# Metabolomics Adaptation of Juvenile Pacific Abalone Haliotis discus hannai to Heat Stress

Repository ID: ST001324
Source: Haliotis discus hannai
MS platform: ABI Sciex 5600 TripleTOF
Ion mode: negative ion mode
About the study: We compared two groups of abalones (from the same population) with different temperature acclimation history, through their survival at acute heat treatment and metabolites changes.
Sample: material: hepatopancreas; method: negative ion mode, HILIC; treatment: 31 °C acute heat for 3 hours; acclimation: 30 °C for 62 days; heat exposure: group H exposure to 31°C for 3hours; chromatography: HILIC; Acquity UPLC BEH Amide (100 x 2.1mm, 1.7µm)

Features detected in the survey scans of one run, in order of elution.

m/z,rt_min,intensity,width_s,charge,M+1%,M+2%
705.235,6.38,1.5e3,3,-,-,-
473.248,6.38,1.5e3,4,-,-,-
1043.511,6.40,9.2e3,5,1,52,16
317.060,6.40,5.4e3,3,-,-,-
129.025,6.40,5.0e3,6,-,-,-
191.028,6.40,4.3e3,5,-,-,-
434.200,6.40,2.8e3,5,-,-,-
197.077,6.40,2.7e3,3,-,-,-
454.054,6.40,2.2e3,3,-,-,-
301.080,6.40,1.6e3,5,-,-,-
88.045,6.41,9.2e3,5,-,-,-
605.261,6.41,8.8e3,3,1,26,-
287.063,6.41,6.5e3,4,-,-,-
154.019,6.41,2.3e3,6,-,-,-
584.397,6.41,1.5e3,5,-,-,-
331.059,6.44,2.0e3,4,-,-,-
668.289,6.44,1.6e3,4,-,-,-
565.265,6.45,5.2e3,5,1,29,-
480.208,6.46,4.1e3,4,1,23,9
320.162,6.46,2.0e3,13,-,-,-
204.018,6.46,1.9e3,5,-,-,-
622.290,6.46,1.6e3,4,1,36,-
432.268,6.47,6.3e3,12,1,23,-
332.163,6.47,5.2e3,4,-,-,-
660.227,6.47,3.4e3,3,-,-,-
811.273,6.47,1.7e3,5,1,43,19
253.069,6.49,1.1e4,4,1,9,-
449.137,6.49,3.5e3,7,1,39,-
382.119,6.49,3.0e3,2,-,-,-
487.330,6.49,2.8e3,24,-,-,-
243.147,6.49,2.7e3,26,-,-,-
631.174,6.49,1.7e3,3,-,-,-
160.069,6.50,4.0e3,4,-,-,-
760.393,6.50,2.9e3,4,2,98,-
455.121,6.50,1.8e3,5,1,20,-
663.280,6.50,1.7e3,4,-,-,-
516.355,6.50,1.7e3,26,1,22,-
652.290,6.50,1.5e3,4,1,38,22
247.106,6.51,1.9e3,3,-,-,-
464.212,6.53,1.3e4,3,1,19,-
349.059,6.53,6.6e3,4,-,-,-
115.009,6.53,6.1e3,19,-,-,-
406.138,6.53,3.5e3,4,-,-,-
343.141,6.53,2.9e3,4,-,-,-
291.050,6.54,6.2e3,4,1,11,-
409.104,6.54,2.2e3,3,-,-,-
268.099,6.55,9.7e3,4,1,8,-
454.052,6.55,1.7e3,9,-,-,-
404.124,6.56,1.0e4,9,1,14,-
515.354,6.56,1.0e4,24,-,-,-
341.126,6.56,4.3e3,10,-,-,-
502.350,6.56,1.4e3,12,-,-,-
633.814,6.58,3.3e3,4,2,60,-
348.075,6.58,1.9e3,5,-,-,-
675.238,6.58,1.6e3,4,-,-,-
721.366,6.59,1.2e4,5,1,37,9
386.053,6.59,5.6e3,4,-,-,-
527.199,6.59,1.7e3,3,-,-,-
351.074,6.59,1.6e3,5,-,-,-
343.045,6.60,3.5e3,4,-,-,-
456.068,6.60,3.4e3,3,1,21,-
237.000,6.60,2.0e3,14,-,-,-
736.341,6.60,1.7e3,3,-,-,-
625.291,6.62,1.1e4,6,1,25,6
660.228,6.62,6.4e3,3,-,-,-
549.152,6.62,4.5e3,3,1,24,-
725.220,6.62,1.7e3,3,-,-,-
385.118,6.62,1.5e3,5,-,-,-
250.954,6.62,1.5e3,13,-,-,-
326.932,6.62,1.4e3,14,-,-,-
631.209,6.63,5.0e3,4,1,29,11
583.148,6.64,1.2e4,9,1,23,10
481.071,6.66,2.6e3,3,1,17,-
559.218,6.66,2.6e3,5,-,-,-
601.197,6.66,2.4e3,4,1,33,-
511.241,6.66,1.7e3,8,-,-,-
278.101,6.67,6.5e3,5,-,-,-
975.468,6.67,5.2e3,4,1,38,14
243.039,6.67,5.1e3,6,-,-,-
833.388,6.67,2.6e3,3,1,37,-
495.136,6.67,2.5e3,4,-,-,-
274.118,6.67,2.2e3,4,-,-,-
374.175,6.67,1.9e3,8,1,27,-
672.236,6.67,1.6e3,5,1,33,-
674.242,6.68,5.1e3,3,1,28,-
203.077,6.68,4.4e3,3,-,-,-
175.033,6.70,1.4e4,3,1,7,-
351.074,6.70,9.5e3,4,1,14,-
504.191,6.70,6.8e3,3,2,43,-
661.220,6.70,3.7e3,6,1,28,-
330.077,6.70,3.2e3,7,-,-,-
531.183,6.70,2.8e3,3,-,-,-
1031.374,6.70,2.7e3,3,1,41,-
667.209,6.70,2.0e3,5,1,32,-
342.060,6.70,1.6e3,5,-,-,-
753.346,6.70,1.6e3,4,-,-,-
246.074,6.70,1.4e3,4,-,-,-
550.183,6.71,5.0e3,3,-,-,-
919.388,6.71,1.8e3,5,1,36,-
431.199,6.71,1.5e3,4,-,-,-
491.094,6.71,1.5e3,4,-,-,-
398.148,6.72,3.7e3,4,-,-,-
580.264,6.72,1.7e3,4,-,-,-
521.237,6.72,1.7e3,7,1,37,-
709.316,6.74,6.2e3,4,1,35,10
568.266,6.74,1.5e3,7,-,-,-
344.199,6.74,1.5e3,3,-,-,-
336.110,6.75,4.2e3,3,-,-,-
735.258,6.75,3.3e3,3,1,33,-
307.048,6.75,3.0e3,6,-,-,-
356.236,6.75,2.8e3,44,-,-,-
282.078,6.75,2.6e3,6,1,20,-
745.287,6.75,2.6e3,4,1,28,-
258.148,6.75,2.5e3,9,-,-,-
348.075,6.75,2.4e3,4,-,-,-
991.380,6.75,1.8e3,4,1,42,-
432.127,6.75,1.7e3,3,1,23,-
643.254,6.75,1.6e3,4,1,35,-
842.396,6.76,3.1e3,4,1,41,-
437.163,6.76,1.8e3,3,1,21,-
172.966,6.76,1.5e3,24,-,-,-
349.058,6.77,1.6e4,6,1,12,-
695.146,6.77,5.0e3,3,-,-,-
707.184,6.77,1.8e3,3,-,-,-
506.127,6.77,1.7e3,7,1,27,-
575.210,6.77,1.7e3,3,-,-,-
467.211,6.79,8.4e3,3,1,22,-
203.078,6.79,3.0e3,3,-,-,-
591.210,6.79,2.7e3,6,1,27,-
530.210,6.79,2.0e3,4,-,-,-
579.209,6.79,1.7e3,3,-,-,-
78.962,6.80,1.4e4,6,-,-,-
858.345,6.80,1.1e4,3,1,39,10
428.668,6.80,8.7e3,3,2,34,-
217.013,6.80,2.8e3,13,-,-,-
110.990,6.80,2.0e3,5,-,-,-
639.306,6.80,1.5e3,4,-,-,-
480.207,6.80,1.5e3,3,-,-,-
373.058,6.82,7.0e3,3,-,-,-
504.191,6.82,3.9e3,4,2,55,-
273.039,6.82,3.8e3,10,-,-,-
728.269,6.82,2.2e3,11,1,44,16
1107.363,6.83,1.3e4,2,1,42,-
1044.500,6.83,4.1e3,4,1,49,14
231.111,6.83,1.7e3,3,-,-,-
118.947,6.84,6.9e3,3,-,-,-
156.934,6.84,3.7e3,3,-,-,-
336.874,6.84,3.0e3,3,-,-,-
259.852,6.84,2.6e3,3,-,-,-
466.191,6.84,2.6e3,4,-,-,-
175.945,6.84,1.6e3,3,-,-,-
216.920,6.85,1.4e4,3,-,-,-
196.932,6.85,1.4e4,3,-,-,-
97.964,6.85,6.7e3,3,-,-,-
236.896,6.85,6.0e3,3,-,-,-
330.858,6.85,4.2e3,3,-,-,-
314.880,6.85,3.6e3,3,-,-,-
81.956,6.85,3.3e3,3,-,-,-
254.906,6.85,2.9e3,3,-,-,-
96.671,6.85,2.6e3,3,-,-,-
195.937,6.85,2.6e3,3,-,-,-
218.916,6.85,1.5e3,3,-,-,-
444.046,6.86,3.6e3,4,-,-,-
661.124,6.86,3.0e3,4,1,27,-
346.073,6.87,1.3e4,6,1,13,-
252.927,6.87,4.1e3,5,-,-,-
541.145,6.87,2.1e3,5,-,-,-
464.059,6.88,1.5e4,3,-,-,-
549.323,6.88,1.2e4,4,1,36,9
451.063,6.88,9.8e3,3,1,17,-
563.152,6.88,8.5e3,5,-,-,-
389.022,6.88,4.0e3,3,-,-,-
419.035,6.88,4.0e3,3,-,-,-
355.137,6.88,3.1e3,3,-,-,-
468.225,6.88,2.8e3,3,-,-,-
449.047,6.88,2.4e3,3,-,-,-
463.027,6.88,2.1e3,4,-,-,-
467.240,6.88,1.9e3,3,-,-,-
657.228,6.89,1.0e4,3,1,30,11
422.045,6.89,3.4e3,3,-,-,-
942.304,6.89,2.1e3,3,1,57,-
844.328,6.91,1.2e4,3,1,34,9
366.086,6.91,5.1e3,8,-,-,-
711.262,6.91,4.4e3,3,1,35,-
702.247,6.91,3.8e3,7,-,-,-
684.087,6.91,3.4e3,4,-,-,-
365.101,6.91,2.8e3,5,-,-,-
300.053,6.91,2.4e3,5,-,-,-
726.060,6.91,2.2e3,3,-,-,-
928.349,6.91,2.2e3,3,-,-,-
145.020,6.91,1.9e3,4,-,-,-
227.213,6.91,1.8e3,69,-,-,-
182.021,6.92,1.4e4,3,-,-,-
628.088,6.92,1.1e4,4,1,27,-
302.550,6.92,7.6e3,4,2,24,-
424.702,6.92,5.3e3,3,1,13,-
722.349,6.92,3.2e3,3,-,-,-
673.226,6.92,2.8e3,4,1,36,-
710.087,6.92,2.6e3,3,1,30,-
623.272,6.92,2.5e3,3,1,48,-
309.064,6.92,2.3e3,3,-,-,-
775.342,6.92,2.0e3,5,-,-,-
561.193,6.92,1.9e3,3,-,-,-
948.388,6.92,1.7e3,3,-,-,-
428.089,6.92,1.7e3,3,-,-,-
713.219,6.92,1.6e3,3,-,-,-
496.098,6.92,1.6e3,3,-,-,-
176.010,6.92,1.5e3,3,-,-,-
858.345,6.93,1.2e4,3,1,34,-
964.415,6.93,1.2e4,6,1,49,15
353.089,6.93,9.2e3,6,1,22,-
428.668,6.93,5.5e3,3,-,-,-
331.061,6.93,3.3e3,7,-,-,-
565.139,6.93,3.1e3,3,-,-,-
663.190,6.93,2.7e3,3,-,-,-
436.161,6.93,2.7e3,5,-,-,-
956.319,6.93,2.6e3,4,1,37,22
753.344,6.93,2.2e3,3,-,-,-
737.243,6.93,2.2e3,5,-,-,-
585.204,6.93,1.6e3,3,-,-,-
481.702,6.93,1.5e3,5,2,56,-
343.037,6.94,8.4e3,3,-,-,-
1065.198,6.94,3.5e3,3,-,-,-
394.063,6.94,3.0e3,7,1,25,-
270.945,6.94,2.6e3,5,-,-,-
735.259,6.94,1.5e3,3,-,-,-
191.028,6.94,1.4e3,13,-,-,-
480.067,6.95,1.3e4,9,1,18,10
917.179,6.95,1.1e4,3,-,-,-
360.158,6.95,3.7e3,4,1,22,-
228.538,6.95,3.5e3,3,-,-,-
939.160,6.95,3.4e3,3,1,42,-
124.013,6.95,2.6e3,4,-,-,-
604.200,6.95,2.6e3,3,1,38,-
370.062,6.95,2.0e3,3,-,-,-
213.027,6.95,1.8e3,5,-,-,-
961.144,6.95,1.6e3,3,-,-,-
480.064,6.96,1.2e4,5,1,18,10
286.070,6.96,9.8e3,3,1,14,-
367.070,6.96,5.0e3,5,-,-,-
424.070,6.96,3.8e3,7,-,-,-
122.981,6.96,3.5e3,9,-,-,-
242.079,6.96,3.0e3,3,-,-,-
309.060,6.96,2.4e3,3,-,-,-
456.069,6.96,2.3e3,3,-,-,-
502.051,6.96,1.5e3,7,-,-,-
709.236,6.97,1.6e4,3,1,26,-
349.058,6.97,6.6e3,3,-,-,-
1053.461,6.97,3.4e3,3,1,49,-
146.052,6.97,3.3e3,3,-,-,-
807.291,6.97,1.4e3,5,1,44,-
195.060,6.98,3.3e3,14,-,-,-
509.127,6.98,1.9e3,7,1,33,27
594.257,6.98,1.7e3,3,-,-,-
701.258,6.98,1.5e3,4,-,-,-
565.266,6.99,5.5e3,4,1,23,-
663.233,6.99,3.1e3,10,-,-,-
432.268,6.99,3.0e3,4,-,-,-
726.251,6.99,2.9e3,3,1,31,-
916.390,6.99,2.9e3,4,-,-,-
426.146,6.99,2.7e3,4,-,-,-
260.137,6.99,2.1e3,4,-,-,-
371.102,7.01,1.3e4,4,-,-,-
609.259,7.01,9.6e3,4,-,-,-
516.221,7.01,6.4e3,3,-,-,-
756.227,7.01,2.4e3,6,1,26,-
388.157,7.01,2.2e3,3,-,-,-
820.316,7.01,1.7e3,6,-,-,-
462.117,7.01,1.6e3,4,-,-,-
720.297,7.02,5.1e3,5,1,36,-
625.127,7.02,4.0e3,6,-,-,-
711.338,7.02,3.7e3,5,1,56,-
289.034,7.02,3.0e3,2,-,-,-
568.266,7.02,1.9e3,4,-,-,-
747.264,7.02,1.7e3,4,-,-,-
138.986,7.02,1.6e3,6,-,-,-
282.042,7.03,9.4e3,3,1,9,-
917.177,7.03,3.3e3,3,-,-,-
449.047,7.03,2.8e3,4,-,-,-
745.212,7.03,2.1e3,4,-,-,-
665.291,7.03,2.0e3,4,-,-,-
939.162,7.03,1.8e3,3,-,-,-
703.160,7.04,1.1e4,3,1,27,-
229.023,7.04,9.1e3,7,-,-,-
193.045,7.04,5.0e3,10,-,-,-
421.084,7.04,5.0e3,3,-,-,-
274.071,7.04,3.9e3,4,-,-,-
256.060,7.04,1.7e3,3,-,-,-
487.125,7.05,1.2e4,3,1,18,-
481.702,7.05,7.2e3,5,2,41,-
547.148,7.05,7.1e3,3,1,27,-
697.314,7.05,6.9e3,3,1,32,-
428.048,7.05,5.0e3,2,-,-,-
286.072,7.05,3.5e3,3,-,-,-
676.132,7.05,3.4e3,3,1,37,-
634.139,7.05,2.1e3,4,-,-,-
173.018,7.05,1.7e3,16,-,-,-
211.011,7.05,1.7e3,8,-,-,-
327.245,7.05,1.6e3,17,-,-,-
242.079,7.06,1.4e4,3,-,-,-
478.109,7.06,3.7e3,3,-,-,-
364.143,7.06,2.6e3,7,-,-,-
401.027,7.06,2.4e3,5,-,-,-
183.040,7.06,2.4e3,3,-,-,-
534.133,7.06,2.3e3,3,2,65,-
604.240,7.06,2.1e3,7,-,-,-
472.085,7.06,2.0e3,4,-,-,-
129.025,7.06,1.9e3,10,-,-,-
647.099,7.06,1.8e3,4,-,-,-
744.264,7.06,1.8e3,7,-,-,-
345.028,7.06,1.6e3,4,-,-,-
198.088,7.06,1.5e3,3,-,-,-
495.066,7.06,1.5e3,3,-,-,-
601.135,7.08,1.1e4,4,1,20,-
378.045,7.08,9.1e3,5,-,-,-
624.118,7.08,7.5e3,4,-,-,-
845.290,7.08,5.6e3,4,1,37,-
524.240,7.08,3.4e3,4,-,-,-
1001.369,7.08,2.6e3,4,-,-,-
179.065,7.08,2.5e3,6,-,-,-
668.285,7.08,2.0e3,3,-,-,-
768.356,7.08,1.6e3,4,-,-,-
868.271,7.08,1.6e3,3,1,53,-
531.184,7.08,1.5e3,7,-,-,-
597.130,7.09,1.1e4,4,1,21,8
777.276,7.09,4.1e3,3,-,-,-
306.066,7.09,2.4e3,8,-,-,-
429.146,7.09,2.3e3,5,-,-,-
399.995,7.09,1.9e3,6,-,-,-
382.071,7.09,1.6e3,8,-,-,-
566.153,7.10,8.2e3,6,1,27,-
339.073,7.10,8.0e3,4,1,15,-
621.119,7.10,7.8e3,4,1,28,11
651.164,7.10,6.2e3,4,-,-,-
412.079,7.10,4.5e3,4,-,-,-
319.047,7.10,3.9e3,6,-,-,-
145.022,7.10,3.2e3,4,-,-,-
603.105,7.10,2.5e3,7,-,-,-
674.143,7.10,1.9e3,5,-,-,-
365.054,7.11,8.3e3,6,-,-,-
565.076,7.11,7.5e3,3,-,-,-
303.098,7.11,5.1e3,3,-,-,-
285.088,7.11,4.6e3,3,-,-,-
510.218,7.11,3.5e3,3,-,-,-
337.058,7.11,2.0e3,5,-,-,-
693.368,7.11,1.9e3,4,-,-,-
825.171,7.11,1.7e3,5,1,31,-
536.166,7.11,1.7e3,4,-,-,-
671.244,7.11,1.6e3,3,-,-,-
675.129,7.12,1.3e4,4,-,-,-
291.051,7.12,4.8e3,18,-,-,-
338.089,7.12,2.8e3,4,-,-,-
994.383,7.12,1.9e3,4,-,-,-
702.176,7.12,1.7e3,3,-,-,-
373.057,7.14,1.1e4,3,1,14,-
449.048,7.14,5.3e3,4,1,12,-
725.140,7.14,4.7e3,3,1,44,-
523.099,7.14,4.4e3,4,1,21,25
710.152,7.14,4.3e3,3,-,-,-
335.042,7.14,4.1e3,3,-,-,-
581.105,7.14,3.5e3,4,1,27,-
131.041,7.14,3.5e3,4,-,-,-
451.004,7.14,2.8e3,4,-,-,-
475.064,7.14,2.7e3,3,-,-,-
491.070,7.14,2.6e3,3,-,-,-
896.302,7.14,2.3e3,9,1,42,15
674.127,7.14,1.7e3,3,-,-,-
560.096,7.14,1.7e3,3,-,-,-
1102.507,7.14,1.7e3,3,1,60,-
663.009,7.14,1.5e3,3,-,-,-
727.105,7.14,1.5e3,3,-,-,-
416.140,7.14,1.4e3,9,-,-,-
298.084,7.15,7.6e3,4,-,-,-
455.054,7.15,3.6e3,4,-,-,-
718.241,7.15,3.4e3,7,1,39,-
855.270,7.15,2.4e3,4,-,-,-
610.197,7.15,1.9e3,7,-,-,-
256.249,7.15,1.6e3,20,-,-,-
371.101,7.16,6.7e3,4,-,-,-
347.057,7.16,6.6e3,6,-,-,-
312.074,7.16,4.5e3,6,1,19,-
355.105,7.16,2.1e3,4,-,-,-
337.098,7.16,2.0e3,3,-,-,-
697.188,7.16,2.0e3,8,-,-,-
568.148,7.16,1.8e3,7,-,-,-
621.255,7.16,1.6e3,3,-,-,-
369.087,7.16,1.5e3,8,-,-,-
643.209,7.16,1.5e3,3,-,-,-
421.083,7.17,6.6e3,3,-,-,-
325.133,7.17,2.7e3,4,-,-,-
289.034,7.17,2.3e3,6,-,-,-
401.149,7.18,3.3e3,4,1,19,-
923.383,7.18,2.9e3,6,1,86,25
228.062,7.18,2.3e3,3,-,-,-
988.467,7.18,1.9e3,3,1,45,-
243.040,7.18,1.9e3,6,-,-,-
404.125,7.19,7.7e3,3,-,-,-
607.215,7.19,3.0e3,4,1,25,-
992.414,7.19,2.9e3,4,1,46,-
495.089,7.19,2.3e3,5,1,20,-
